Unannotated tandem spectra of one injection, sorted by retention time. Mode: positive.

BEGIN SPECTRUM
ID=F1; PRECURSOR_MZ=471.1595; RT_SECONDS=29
ProductMz	relative abundance %
59.0626	7
84.9093	1
105.0706	1
112.8934	2
114.8951	2
136.9364	1
176.8732	10
178.8739	1
178.9447	2
232.9849	5
236.8829	1
262.7500	1
277.0733	1
294.8694	2
330.9374	1
350.8921	6
357.0616	1
372.8547	7
373.0851	2
396.8942	1
408.8024	2
410.8896	3
426.8212	2
471.1602	100
END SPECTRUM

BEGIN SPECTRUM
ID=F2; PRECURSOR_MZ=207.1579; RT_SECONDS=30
ProductMz	relative abundance %
57.0374	10
59.0518	8
73.0671	100
117.0898	2
131.1069	33
134.0942	8
140.1456	5
189.1490	4
207.1610	50
END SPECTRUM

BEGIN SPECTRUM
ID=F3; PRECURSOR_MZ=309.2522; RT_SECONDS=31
ProductMz	relative abundance %
112.8958	3
123.1169	13
125.0707	5
126.0569	3
136.9436	2
170.1178	3
208.1488	3
209.1299	7
210.8723	3
218.1277	10
236.1630	23
292.2010	100
309.2522	77
END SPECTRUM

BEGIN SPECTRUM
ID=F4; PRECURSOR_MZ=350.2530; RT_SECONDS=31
ProductMz	relative abundance %
59.0622	30
109.0632	1
116.9684	6
136.9404	4
207.1086	4
252.1338	5
289.9272	5
290.0016	2
292.1997	21
308.1987	9
333.1907	13
333.2030	18
350.2493	100
END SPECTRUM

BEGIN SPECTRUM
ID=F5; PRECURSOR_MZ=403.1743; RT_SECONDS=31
ProductMz	relative abundance %
119.0518	47
176.8735	71
240.9745	18
254.9011	12
265.1044	38
266.9463	13
283.1188	65
305.1051	61
305.1428	27
321.0906	28
343.1587	29
386.2485	8
403.1718	100
END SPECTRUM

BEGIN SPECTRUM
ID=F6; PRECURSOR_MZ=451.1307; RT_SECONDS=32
ProductMz	relative abundance %
96.9249	2
112.8982	5
352.8864	10
451.1279	100
END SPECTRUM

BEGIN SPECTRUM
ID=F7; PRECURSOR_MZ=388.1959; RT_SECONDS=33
ProductMz	relative abundance %
69.0325	2
77.0375	3
79.0560	3
80.0579	3
85.0319	3
94.0762	3
103.0524	2
105.0698	100
106.0733	68
119.0531	4
121.0644	17
122.0683	6
129.0600	3
147.0632	4
268.1218	4
281.0958	5
282.1044	7
370.1751	4
371.2244	2
376.2417	2
END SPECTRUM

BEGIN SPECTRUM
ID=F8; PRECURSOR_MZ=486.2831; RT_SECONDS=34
ProductMz	relative abundance %
100.1129	36
105.0735	3
111.0930	10
121.0648	4
387.1763	5
486.2846	100
END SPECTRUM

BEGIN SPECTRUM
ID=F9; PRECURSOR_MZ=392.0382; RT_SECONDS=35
ProductMz	relative abundance %
271.9404	17
309.8986	7
374.2421	100
375.2491	43
376.2613	29
END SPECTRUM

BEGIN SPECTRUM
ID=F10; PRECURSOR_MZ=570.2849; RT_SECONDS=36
ProductMz	relative abundance %
116.9684	15
134.9770	2
195.0354	100
376.2538	4
570.2848	75
END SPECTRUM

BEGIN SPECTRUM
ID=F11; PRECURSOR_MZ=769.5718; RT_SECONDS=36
ProductMz	relative abundance %
376.2588	100
377.2624	94
393.2853	56
394.2888	60
752.5139	17
END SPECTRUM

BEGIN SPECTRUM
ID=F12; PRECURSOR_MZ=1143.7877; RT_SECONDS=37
ProductMz	relative abundance %
376.2586	56
393.2849	100
751.5071	30
768.5343	77
1143.7821	18
END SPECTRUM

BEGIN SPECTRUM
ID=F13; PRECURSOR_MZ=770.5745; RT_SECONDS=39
ProductMz	relative abundance %
376.2585	62
377.2619	100
378.2652	55
393.2849	32
394.2877	55
395.2902	32
753.5092	19
END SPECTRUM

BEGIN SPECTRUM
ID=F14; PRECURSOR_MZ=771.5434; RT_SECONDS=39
ProductMz	relative abundance %
376.2595	45
377.2614	100
378.2627	89
379.2677	34
393.2851	20
394.2869	41
395.2893	40
396.2206	4
396.2901	20
398.2410	21
455.1646	3
754.5146	19
771.5397	29
END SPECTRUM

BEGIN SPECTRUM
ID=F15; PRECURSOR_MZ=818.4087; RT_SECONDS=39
ProductMz	relative abundance %
105.0708	2
119.0861	13
135.0819	5
267.1242	2
281.1363	7
295.1204	2
376.2611	3
387.1782	21
404.2057	15
415.2091	100
432.2368	54
442.2530	5
818.4101	20
END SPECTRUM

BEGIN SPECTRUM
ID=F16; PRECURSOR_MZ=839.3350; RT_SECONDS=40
ProductMz	relative abundance %
414.2177	3
425.1356	22
453.1650	100
839.3349	11
END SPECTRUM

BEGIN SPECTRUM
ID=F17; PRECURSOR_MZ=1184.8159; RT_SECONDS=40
ProductMz	relative abundance %
434.3113	100
809.5628	35
1184.8215	15
END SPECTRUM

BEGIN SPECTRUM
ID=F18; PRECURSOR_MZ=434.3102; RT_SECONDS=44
ProductMz	relative abundance %
59.0631	15
119.0859	6
120.0903	4
121.0921	1
135.0815	2
136.0837	1
137.0881	1
282.1433	1
283.1446	1
374.2430	8
376.2612	2
417.2164	19
434.3116	100
END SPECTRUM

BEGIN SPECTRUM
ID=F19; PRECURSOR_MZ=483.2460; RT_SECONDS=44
ProductMz	relative abundance %
69.0474	60
119.0881	30
119.0989	5
133.0852	3
135.0817	9
240.9155	4
283.1737	13
376.9279	5
415.2184	46
422.9872	21
425.1582	10
483.2491	100
END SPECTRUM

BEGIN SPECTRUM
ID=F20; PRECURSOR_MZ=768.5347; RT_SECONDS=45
ProductMz	relative abundance %
376.2591	100
393.2857	55
453.1666	2
454.1659	2
751.5124	9
768.5328	17
END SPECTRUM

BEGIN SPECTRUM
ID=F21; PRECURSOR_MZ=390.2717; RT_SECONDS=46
ProductMz	relative abundance %
57.0720	12
116.9663	12
117.9738	7
176.0465	6
195.0374	50
196.0435	24
222.1252	7
263.2371	5
270.1370	7
288.1637	17
288.1749	7
292.1992	11
299.1760	8
306.1819	24
306.2007	8
307.2054	6
316.1667	19
316.2030	9
317.2035	43
355.2851	8
372.0653	11
372.2277	100
372.2586	16
373.2645	83
376.3990	6
END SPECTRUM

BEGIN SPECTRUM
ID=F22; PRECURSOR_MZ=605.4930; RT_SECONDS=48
ProductMz	relative abundance %
207.1009	3
230.2480	100
411.3073	2
605.4985	99
END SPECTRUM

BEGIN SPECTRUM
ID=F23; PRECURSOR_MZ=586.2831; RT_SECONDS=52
ProductMz	relative abundance %
116.9680	12
134.9810	3
152.9907	2
195.0352	96
308.1964	3
392.2456	8
420.2612	2
434.2588	4
471.2920	7
478.3188	16
526.1773	3
569.3082	2
586.2791	100
END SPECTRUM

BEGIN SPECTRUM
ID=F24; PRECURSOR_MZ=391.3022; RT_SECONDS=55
ProductMz	relative abundance %
59.0626	18
113.1334	3
116.9657	5
123.1165	4
149.0233	56
167.0315	9
195.0377	8
196.0397	3
197.0391	7
206.1216	4
273.1443	3
289.1725	9
303.0101	4
306.1815	4
307.1812	10
309.1859	4
317.1657	3
318.2460	10
330.9622	19
331.0197	4
331.1725	7
333.2615	5
348.9748	5
373.0570	8
373.2307	29
373.3087	3
374.2426	100
374.3033	3
END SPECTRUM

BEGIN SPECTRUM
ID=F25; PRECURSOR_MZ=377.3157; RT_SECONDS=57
ProductMz	relative abundance %
81.0689	3
98.9774	5
123.1154	4
196.9192	3
214.9568	2
256.9643	100
274.9739	29
274.9972	4
276.1780	2
293.2083	3
294.1923	4
297.2318	4
303.1912	6
304.2259	15
316.9875	4
360.2451	3
377.3158	48
END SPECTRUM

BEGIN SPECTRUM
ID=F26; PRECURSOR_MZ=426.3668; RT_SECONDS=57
ProductMz	relative abundance %
59.0617	100
59.0689	32
132.0984	10
195.0363	35
215.0557	12
333.2833	31
365.9801	48
409.2586	51
409.2909	17
409.3166	17
END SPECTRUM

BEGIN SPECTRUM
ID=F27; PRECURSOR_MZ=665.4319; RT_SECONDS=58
ProductMz	relative abundance %
234.2037	1
406.2154	3
406.2372	1
462.2634	1
462.2878	4
479.2936	3
480.3154	7
489.2906	2
563.3741	18
580.0870	1
581.3590	1
581.3903	3
647.4244	20
665.4410	100
END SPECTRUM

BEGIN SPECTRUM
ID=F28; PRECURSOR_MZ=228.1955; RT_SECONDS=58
ProductMz	relative abundance %
55.0550	17
67.0558	26
77.0369	14
79.0582	7
81.0692	39
83.0861	20
91.0544	5
95.0864	26
105.0679	16
107.0869	3
109.1013	16
113.0962	11
119.0831	8
123.1173	20
133.1014	3
137.0968	12
149.0575	36
175.1483	58
193.1599	37
211.1706	34
228.1937	100
END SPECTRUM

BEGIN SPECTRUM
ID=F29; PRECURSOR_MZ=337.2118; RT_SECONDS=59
ProductMz	relative abundance %
59.0642	19
98.9778	18
174.9229	11
192.8921	9
201.0477	15
214.9565	3
216.9492	35
217.0379	12
233.0088	6
234.9644	17
235.0534	13
256.9591	3
274.9679	7
279.0920	75
295.0163	4
295.0296	11
319.2561	29
337.2111	100
END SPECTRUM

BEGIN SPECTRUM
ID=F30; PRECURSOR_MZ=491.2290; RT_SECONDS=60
ProductMz	relative abundance %
59.0628	31
491.2221	100
END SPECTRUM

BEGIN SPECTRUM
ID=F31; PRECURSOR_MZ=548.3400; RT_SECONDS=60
ProductMz	relative abundance %
89.0597	5
133.0848	13
177.1086	9
257.2420	3
283.1795	8
353.9789	3
451.3274	4
451.3594	76
468.3878	100
END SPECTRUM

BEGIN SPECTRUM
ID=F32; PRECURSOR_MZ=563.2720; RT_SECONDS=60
ProductMz	relative abundance %
59.0632	21
195.0384	1
354.9700	5
355.9825	2
563.2782	100
END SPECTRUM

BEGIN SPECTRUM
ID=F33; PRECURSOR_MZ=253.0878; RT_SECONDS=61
ProductMz	relative abundance %
59.0632	29
114.9525	3
116.9681	59
134.9780	5
152.9900	4
195.0370	100
236.1790	4
END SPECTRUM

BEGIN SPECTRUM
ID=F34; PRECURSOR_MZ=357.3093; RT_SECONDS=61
ProductMz	relative abundance %
59.0637	100
59.9935	3
148.9015	2
237.0078	9
255.0306	9
284.1266	3
297.1095	7
315.0031	7
340.3529	4
END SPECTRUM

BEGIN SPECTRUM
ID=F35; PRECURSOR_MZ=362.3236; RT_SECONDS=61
ProductMz	relative abundance %
70.0661	3
72.0876	1
105.0326	10
106.0368	13
107.0382	5
119.0836	2
132.1008	3
135.0466	1
146.1150	2
146.1247	1
151.1089	1
163.0742	34
164.0789	29
165.0814	26
172.9394	1
241.9824	3
256.2667	5
279.9563	2
300.2870	27
300.3113	1
345.1606	17
362.3258	100
END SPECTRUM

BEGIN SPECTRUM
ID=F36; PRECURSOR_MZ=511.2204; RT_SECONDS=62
ProductMz	relative abundance %
91.0558	1
119.0857	15
215.0459	5
275.0580	1
333.1252	10
390.9623	7
393.1404	36
393.1572	18
433.2000	5
511.2235	100
END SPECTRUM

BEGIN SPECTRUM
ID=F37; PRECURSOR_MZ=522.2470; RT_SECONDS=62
ProductMz	relative abundance %
105.0714	28
119.0514	13
129.0544	2
265.1049	28
383.1596	16
385.1653	18
385.1955	6
393.0910	2
393.1162	2
449.1461	17
487.2214	4
505.2221	100
522.2458	52
END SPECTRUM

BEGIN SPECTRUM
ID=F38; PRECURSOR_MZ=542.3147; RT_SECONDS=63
ProductMz	relative abundance %
59.0636	2
86.1014	5
184.0694	58
230.2453	2
318.9227	13
327.2023	10
380.1172	6
440.1631	9
445.2981	5
511.2166	16
524.3123	7
524.9070	13
542.3179	100
END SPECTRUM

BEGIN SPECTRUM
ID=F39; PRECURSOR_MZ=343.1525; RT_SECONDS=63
ProductMz	relative abundance %
105.0346	25
163.0767	100
240.2271	2
282.9584	7
END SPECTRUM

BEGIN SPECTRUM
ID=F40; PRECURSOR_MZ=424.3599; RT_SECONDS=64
ProductMz	relative abundance %
59.0651	10
89.0611	8
133.0862	18
149.0273	6
227.2009	6
230.2462	88
239.1459	68
260.0043	13
283.9758	7
365.1404	19
375.7889	2
407.2288	22
407.2746	2
407.3386	31
424.3590	100
END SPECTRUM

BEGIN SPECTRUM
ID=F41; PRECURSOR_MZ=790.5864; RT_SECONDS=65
ProductMz	relative abundance %
115.0755	1
117.0921	3
175.1340	2
233.1766	3
291.2229	5
349.2657	2
465.3451	1
605.5489	3
605.5685	1
693.4787	5
728.2067	2
730.3181	11
748.2979	2
773.5427	2
773.5591	2
773.5718	12
790.5784	100
END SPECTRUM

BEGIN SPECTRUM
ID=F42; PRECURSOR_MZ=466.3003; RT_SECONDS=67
ProductMz	relative abundance %
59.0639	14
195.0347	2
365.1504	11
383.1556	11
408.2521	20
466.2942	100
END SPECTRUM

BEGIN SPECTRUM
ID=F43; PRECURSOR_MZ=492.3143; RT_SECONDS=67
ProductMz	relative abundance %
59.0634	6
251.0514	36
307.1099	33
307.1290	7
363.1667	100
372.1687	5
419.2356	63
475.1416	6
475.2979	89
END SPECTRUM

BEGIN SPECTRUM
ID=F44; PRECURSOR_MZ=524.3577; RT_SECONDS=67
ProductMz	relative abundance %
71.0868	2
89.0610	20
133.0877	10
165.0930	7
273.2111	6
291.2261	28
369.1323	3
387.1662	7
452.7861	40
463.2773	16
482.1413	8
515.8398	35
524.3575	100
END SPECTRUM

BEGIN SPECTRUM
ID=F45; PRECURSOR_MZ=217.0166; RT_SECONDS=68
ProductMz	relative abundance %
98.9770	12
98.9833	11
140.0018	2
155.0668	4
157.0186	5
217.0190	100
END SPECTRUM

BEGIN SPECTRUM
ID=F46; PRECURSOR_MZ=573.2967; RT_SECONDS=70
ProductMz	relative abundance %
91.0576	3
119.0867	19
179.1961	4
195.0352	13
313.2726	100
337.0261	6
348.8837	5
377.0552	50
388.3004	4
417.0915	11
432.9083	4
453.1740	12
455.0955	41
455.1183	23
480.7949	4
495.1342	64
512.8762	6
512.9367	13
513.1671	21
513.2039	4
537.2831	18
555.2948	44
555.4078	13
555.4394	4
573.2894	22
END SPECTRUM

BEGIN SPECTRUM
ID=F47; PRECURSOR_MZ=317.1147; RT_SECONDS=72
ProductMz	relative abundance %
81.0679	1
95.0914	1
98.9752	2
136.9259	4
196.9173	6
196.9527	6
196.9664	1
256.9617	24
257.0197	1
274.9774	7
282.2481	5
300.1588	4
300.2579	6
317.1128	100
END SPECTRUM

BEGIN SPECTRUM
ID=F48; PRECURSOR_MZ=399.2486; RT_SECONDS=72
ProductMz	relative abundance %
57.0739	2
59.0653	4
101.0935	1
101.1032	5
125.0007	2
180.9774	6
199.0726	24
205.0861	1
214.9539	1
216.9511	1
256.9536	1
256.9653	7
299.1596	31
317.1114	5
338.9653	24
356.9604	3
356.9828	3
381.3103	3
399.2470	100
END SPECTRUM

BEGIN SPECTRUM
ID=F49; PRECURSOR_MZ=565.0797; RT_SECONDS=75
ProductMz	relative abundance %
116.9673	4
195.0366	26
268.9540	6
310.9926	12
328.9943	4
329.0052	27
353.0463	3
356.8632	4
371.0510	100
413.1989	3
504.2029	9
565.0808	6
END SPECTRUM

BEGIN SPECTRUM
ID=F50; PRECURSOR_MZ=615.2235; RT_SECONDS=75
ProductMz	relative abundance %
119.0877	5
337.0246	16
377.0432	4
377.0656	14
390.9715	4
455.0955	30
495.1385	37
518.1603	7
554.1104	2
573.1765	100
615.2277	11
END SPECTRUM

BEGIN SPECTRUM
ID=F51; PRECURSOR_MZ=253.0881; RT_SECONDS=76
ProductMz	relative abundance %
59.0634	46
88.9362	4
116.9679	79
134.9796	7
152.9892	5
195.0356	100
253.0877	10
END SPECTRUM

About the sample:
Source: Mus musculus
Health: control
Method: positive ion mode
Genotype: db/m control
Material: Retina
Dataset: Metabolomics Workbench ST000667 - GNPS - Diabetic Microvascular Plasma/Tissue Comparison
